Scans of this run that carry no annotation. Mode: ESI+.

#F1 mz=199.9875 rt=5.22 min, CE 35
large, above 15% of base peak: 158.9031

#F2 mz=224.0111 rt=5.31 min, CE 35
large, above 15% of base peak: 182.9965; 205.0524; 206.0552 | small, below 15%: 111.0278; 147.8898; 152.0995; 153.0751; 164.8583; 177.0633; 178.0901; 180.1275; 181.1903; 193.0298; 195.1425; 196.1418; 200.8744; 207.0534; 208.1049; 209.1874; 211.1951

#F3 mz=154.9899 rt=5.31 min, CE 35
large, above 15% of base peak: 113.8419

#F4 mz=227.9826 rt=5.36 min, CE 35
large, above 15% of base peak: 186.9625 | small, below 15%: 204.9633; 210.1541

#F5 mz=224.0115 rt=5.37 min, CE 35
large, above 15% of base peak: 182.9083; 205.0421; 207.0940 | small, below 15%: 95.0305; 117.0880; 135.0494; 145.0847; 148.9777; 152.0632; 153.0478; 163.0989; 165.0384; 167.0139; 177.0590; 178.0416; 180.1909; 187.1647; 195.1555; 196.1564; 200.8460; 202.9889; 206.0931

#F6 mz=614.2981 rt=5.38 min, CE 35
large, above 15% of base peak: 172.0183; 219.8308; 330.3561; 404.3008; 436.7204; 543.3079; 568.1323; 568.8658; 571.3536; 573.0544; 579.1190; 584.7012; 586.6173; 595.8868; 596.6816; 601.7924 | small, below 15%: 357.4019; 535.0671

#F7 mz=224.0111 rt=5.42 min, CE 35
large, above 15% of base peak: 182.9115; 204.9971 | small, below 15%: 95.1160; 111.0885; 147.9900; 149.0606; 151.1176; 152.1144; 153.1158; 162.0019; 165.1060; 177.0893; 178.0302; 181.1343; 187.1486; 195.2477; 201.0127; 206.0623; 207.1174; 208.2465; 209.0212

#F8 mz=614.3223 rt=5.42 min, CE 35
large, above 15% of base peak: 286.8439; 359.2446; 404.0408; 499.8183; 521.0752; 540.5192; 555.6472; 567.9182; 573.8211; 584.3959; 595.9482; 596.9046; 597.5445; 598.7217; 610.9976 | small, below 15%: 221.0667; 509.4480; 568.7859

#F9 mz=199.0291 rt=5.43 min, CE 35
large, above 15% of base peak: 82.9887; 96.9824; 107.0632; 121.0351; 157.9552 | small, below 15%: 66.9883; 68.9646; 71.0574; 72.0563; 78.9523; 81.0177; 82.0787; 85.9851; 93.0176; 95.0768; 95.9401; 100.0782; 109.0509; 111.1272; 114.0801; 125.0965; 128.0937; 135.0817; 153.0437; 163.1896; 171.0381; 180.1911; 181.0701

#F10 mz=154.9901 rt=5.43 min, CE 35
large, above 15% of base peak: 113.8551

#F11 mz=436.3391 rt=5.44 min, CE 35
large, above 15% of base peak: 391.1886; 395.3978 | small, below 15%: 148.8826; 167.0240; 193.0812; 278.9269; 391.9876; 394.6594; 399.8895; 406.2612; 415.1190; 417.9154; 424.2884

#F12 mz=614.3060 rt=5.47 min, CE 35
large, above 15% of base peak: 197.8338; 222.8393; 302.0175; 303.3267; 398.0103; 459.8740; 463.3839; 470.0196; 525.6255; 528.2548; 537.7368; 545.1136; 552.9891; 554.5110; 581.6945; 586.7018; 588.4517; 595.9567; 597.1340; 604.9401 | small, below 15%: 279.9560; 509.8873

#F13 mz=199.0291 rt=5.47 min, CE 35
large, above 15% of base peak: 83.0643; 97.0353; 121.0786; 157.9240 | small, below 15%: 67.0598; 69.0107; 70.9704; 72.0778; 78.9789; 81.0735; 84.0148; 85.0225; 85.9472; 92.9984; 95.0954; 95.9468; 98.0957; 100.0357; 107.0881; 109.1029; 111.1147; 114.1421; 125.0981; 128.1067; 135.0359; 139.1354; 181.0612

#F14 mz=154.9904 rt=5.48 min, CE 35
large, above 15% of base peak: 113.8673

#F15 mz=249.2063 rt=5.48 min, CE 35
large, above 15% of base peak: 114.9984; 172.9862; 203.1310; 231.0934 | small, below 15%: 101.0518; 114.1320; 116.9861; 174.1051; 175.0929; 191.1458; 193.0762; 205.1064; 206.9726; 208.0042; 208.9506; 221.0015

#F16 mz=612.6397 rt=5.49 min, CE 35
large, above 15% of base peak: 331.3636; 384.7723; 503.2012; 521.8961; 530.3950; 553.2082; 567.1704; 571.2617; 593.5681; 594.6586 | small, below 15%: 300.9564; 324.3205; 461.2706; 463.7014; 507.4382; 508.1246; 514.1691; 519.9496; 521.1526; 532.0745; 559.0169; 565.4379; 572.2005; 588.8117; 595.5030; 597.2029

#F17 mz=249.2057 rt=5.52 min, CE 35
large, above 15% of base peak: 114.9551; 173.1144; 174.9986; 207.8803; 220.9939; 231.0370 | small, below 15%: 101.0168; 117.0051; 160.9695; 187.0615; 189.0272; 191.0397; 193.1152; 203.0898; 204.9324; 206.9845; 208.8730; 226.0763

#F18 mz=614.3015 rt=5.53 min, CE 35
large, above 15% of base peak: 269.2238; 415.2938; 482.2386; 521.8443; 541.3445; 567.7713; 572.3433; 572.9528; 584.3909; 588.1031; 591.7460; 595.8400; 596.9439; 598.9009; 604.9238 | small, below 15%: 288.0173; 462.3804; 582.6431; 589.6887; 599.6597

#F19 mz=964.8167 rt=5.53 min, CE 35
large, above 15% of base peak: 848.5379; 934.4588; 946.6552; 955.8898; 956.6356 | small, below 15%: 904.9860

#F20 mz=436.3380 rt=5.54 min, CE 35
large, above 15% of base peak: 391.0554 | small, below 15%: 224.9132; 279.0232; 346.1161; 395.1051; 407.4220; 415.3077; 417.3178; 418.0191; 418.8466; 424.1911; 428.0421

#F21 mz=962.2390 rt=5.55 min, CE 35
large, above 15% of base peak: 792.7657; 860.9457; 881.6948; 921.5640; 926.0256; 943.6559; 944.3188; 953.3898 | small, below 15%: 879.7341; 882.4617

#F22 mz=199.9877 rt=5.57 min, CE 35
large, above 15% of base peak: 158.8999

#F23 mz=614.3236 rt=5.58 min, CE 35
large, above 15% of base peak: 267.9805; 356.1979; 465.6557; 567.8683; 572.8252; 595.3918; 596.5521 | small, below 15%: 315.8614; 438.2004; 569.2195; 581.9220

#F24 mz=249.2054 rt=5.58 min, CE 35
large, above 15% of base peak: 114.9906; 173.1165; 231.0426 | small, below 15%: 100.9792; 117.0422; 175.0460; 189.1942; 191.2079; 193.0881; 203.1043; 204.9604; 207.0040; 208.0575; 208.9741; 221.1687; 226.0210

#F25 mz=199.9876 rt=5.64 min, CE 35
large, above 15% of base peak: 158.8877

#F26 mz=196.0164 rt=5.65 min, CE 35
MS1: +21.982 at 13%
large, above 15% of base peak: 137.9859; 154.9468 | small, below 15%: 139.1020; 149.0669; 151.0872; 152.0445; 172.8475; 177.2275; 178.1645

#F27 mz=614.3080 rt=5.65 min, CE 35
large, above 15% of base peak: 228.2055; 327.4031; 394.7771; 464.4489; 483.2165; 510.3469; 534.9462; 567.3605; 568.1099; 572.7927; 575.6046; 578.0759; 590.1369; 590.7923; 592.6748; 595.5451; 596.7496; 597.7610; 603.7248 | small, below 15%: 274.0475

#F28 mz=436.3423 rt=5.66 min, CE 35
large, above 15% of base peak: 390.9996 | small, below 15%: 148.9100; 260.7342; 279.2861; 345.1940; 378.3239; 399.6816; 406.7872; 412.7386; 417.8266

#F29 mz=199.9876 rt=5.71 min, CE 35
large, above 15% of base peak: 158.9654

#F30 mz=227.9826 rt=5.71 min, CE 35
large, above 15% of base peak: 186.9891 | small, below 15%: 182.1040; 210.1051

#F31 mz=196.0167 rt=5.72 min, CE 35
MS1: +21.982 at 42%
large, above 15% of base peak: 138.0270; 154.8997 | small, below 15%: 139.0938; 150.9570; 151.9877; 172.8438; 177.0158; 178.0061

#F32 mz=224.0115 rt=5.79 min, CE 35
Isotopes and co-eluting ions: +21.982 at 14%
large, above 15% of base peak: 182.9306; 207.1454 | small, below 15%: 149.1268; 152.1487; 153.0404; 165.0720; 181.1550; 195.1266; 196.0948; 200.9570; 203.0255; 205.0867; 206.0184; 208.0420

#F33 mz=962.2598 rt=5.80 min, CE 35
large, above 15% of base peak: 915.5190; 939.4348

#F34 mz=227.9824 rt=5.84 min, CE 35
large, above 15% of base peak: 186.8804 | small, below 15%: 208.8881

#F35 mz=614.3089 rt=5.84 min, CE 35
large, above 15% of base peak: 264.1609; 287.0613; 308.1006; 353.1174; 501.6045; 523.8127; 544.2642; 596.0270; 596.9830 | small, below 15%: 221.2391; 262.9389; 443.4409; 478.9542; 481.4542; 505.9185; 539.9644; 579.1098; 589.7590

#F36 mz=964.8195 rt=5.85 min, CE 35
large, above 15% of base peak: 459.5943; 913.7918; 918.5338; 933.4219

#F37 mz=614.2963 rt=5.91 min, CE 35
large, above 15% of base peak: 357.1230; 375.2676; 425.4454; 509.4005; 521.0445; 555.5598; 568.6078; 570.9721; 573.8268; 578.5986; 586.0923; 591.7412; 596.2009; 600.6076

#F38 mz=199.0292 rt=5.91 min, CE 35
large, above 15% of base peak: 81.0503; 83.0523; 97.0447; 106.9883; 157.9535 | small, below 15%: 67.0482; 68.9787; 72.1027; 78.9316; 82.0839; 86.0966; 93.0550; 95.1064; 96.0373; 98.0683; 99.9930; 109.0704; 114.0649; 121.0334; 125.1616; 128.0695; 135.0737; 142.1476; 156.1644; 163.1717; 171.0724; 180.1455; 181.1098

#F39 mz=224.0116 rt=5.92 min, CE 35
large, above 15% of base peak: 182.9199; 205.1660 | small, below 15%: 121.0497; 153.0302; 165.0626; 177.9386; 180.0127; 181.1582; 195.1193; 196.1599; 200.9293; 206.2406; 207.1729; 208.2553

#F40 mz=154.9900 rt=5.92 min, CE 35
large, above 15% of base peak: 113.8485

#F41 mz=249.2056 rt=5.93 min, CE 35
large, above 15% of base peak: 115.0364; 117.0336; 173.0317; 231.1515 | small, below 15%: 100.9464; 133.0006; 161.1305; 174.9885; 189.1975; 193.0396; 203.0656; 205.0656; 207.2130; 208.0828; 208.9182; 218.9961; 221.0204

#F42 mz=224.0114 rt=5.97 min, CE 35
large, above 15% of base peak: 182.9196 | small, below 15%: 149.0954; 152.1797; 153.1265; 163.0158; 164.9969; 176.9950; 178.0935; 180.0152; 181.1750; 182.0154; 195.0719; 196.2426; 200.9018; 208.2060; 209.0576; 210.0287

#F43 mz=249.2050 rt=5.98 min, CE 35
large, above 15% of base peak: 114.9891; 172.9563; 175.0845; 203.0415; 231.0236 | small, below 15%: 100.9162; 117.0311; 193.1090; 205.1669; 206.9144; 208.0380; 208.9657; 221.0220; 226.0090

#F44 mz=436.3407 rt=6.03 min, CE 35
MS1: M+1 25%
large, above 15% of base peak: 391.0483 | small, below 15%: 279.1236; 377.1839; 389.7965; 418.0100; 418.9284

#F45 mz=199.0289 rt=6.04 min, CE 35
large, above 15% of base peak: 68.9472; 82.9414; 97.0765; 111.0604; 121.0710; 157.9799 | small, below 15%: 67.0210; 72.0984; 78.9952; 80.9638; 83.9984; 86.0513; 92.9431; 94.9270; 96.0294; 100.0107; 106.9982; 108.0383; 109.0814; 114.0478; 122.0695; 125.1353; 128.0607; 135.1259; 156.8018; 163.1178; 180.1417; 181.1923

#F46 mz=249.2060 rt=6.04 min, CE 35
large, above 15% of base peak: 114.9904; 172.9795; 231.1434 | small, below 15%: 117.0507; 175.1034; 190.8300; 193.2190; 203.1490; 207.9159; 221.0546

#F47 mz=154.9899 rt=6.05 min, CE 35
large, above 15% of base peak: 113.8954

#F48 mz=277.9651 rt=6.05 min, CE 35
large, above 15% of base peak: 235.1744; 236.2340; 236.9454; 259.2155; 260.1725 | small, below 15%: 96.9884; 146.9718; 152.1048; 153.0502; 165.0111; 192.8126; 205.8029; 217.0752; 220.1252; 222.1614; 231.2659; 232.1711; 249.2130; 250.1825; 253.8502; 263.9583; 275.1379

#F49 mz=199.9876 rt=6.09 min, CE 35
large, above 15% of base peak: 158.9111

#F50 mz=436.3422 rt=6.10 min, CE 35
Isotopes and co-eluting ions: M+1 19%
large, above 15% of base peak: 391.1704 | small, below 15%: 149.0691; 394.9295

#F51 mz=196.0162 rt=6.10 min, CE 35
large, above 15% of base peak: 138.0674; 154.9105 | small, below 15%: 139.0961; 151.1022; 151.9984; 172.9306; 176.9503; 178.1070

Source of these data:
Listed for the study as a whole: Petroselinum crispum, blank sample
MS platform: LTQ-FT (Thermo Fisher Scientific)
This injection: tissue: root; treatment: cultivation shelf grown, 15N labeled; organism: Petroselinum crispum; cultivar: Paramount
Dataset: LC-MS analysis of parsley
Accession: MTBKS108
